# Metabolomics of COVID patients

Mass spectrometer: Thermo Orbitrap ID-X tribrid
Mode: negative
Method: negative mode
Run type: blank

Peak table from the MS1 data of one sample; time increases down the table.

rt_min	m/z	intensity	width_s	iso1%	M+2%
13.60	146.920	2.4e5	3	-	-
13.60	214.989	5.0e4	170	-	-
13.60	234.995	3.1e4	141	-	-
13.60	421.002	2.6e4	54	-	-
13.60	551.021	1.7e4	5	-	-
13.60	229.932	1.7e4	53	-	-
13.60	298.987	1.7e4	21	-	-
13.60	409.002	1.7e4	7	-	-
13.60	410.998	1.6e4	5	-	-
13.60	244.902	1.5e4	4	-	-
13.60	313.005	1.5e4	3	-	-
13.60	586.807	1.4e4	3	-	-
13.61	192.985	6.0e4	164	-	-
13.61	101.928	1.7e4	18	-	-
13.61	345.148	2.0e4	25	-	-
13.61	142.989	1.9e4	28	-	-
13.61	114.987	1.8e4	6	-	-
13.61	340.976	1.6e4	3	-	-
13.61	369.008	1.6e4	4	-	-
13.62	184.912	2.0e4	18	-	-
13.62	215.124	1.5e4	3	-	-
13.63	644.837	2.1e4	73	-	-
13.63	274.989	1.9e4	11	-	-
13.63	128.993	1.8e4	5	-	-
13.63	176.905	1.6e4	5	-	-
13.64	494.218	3.3e4	81	-	-
13.64	116.928	2.1e4	6	-	-
13.64	485.013	1.7e4	11	-	-
13.64	395.005	1.7e4	4	-	-
13.64	339.192	1.5e5	237	-	-
13.64	258.995	9.2e4	164	-	-
13.64	379.913	3.3e4	151	-	-
13.64	253.005	2.7e4	143	-	-
13.64	446.998	2.2e4	67	-	-
13.64	198.978	2.1e4	17	-	-
13.64	509.869	2.1e4	10	-	-
13.64	189.917	2.1e4	27	-	-
13.64	243.000	2.1e4	8	-	-
13.64	227.006	1.9e4	10	-	-
13.64	385.022	1.9e4	18	-	-
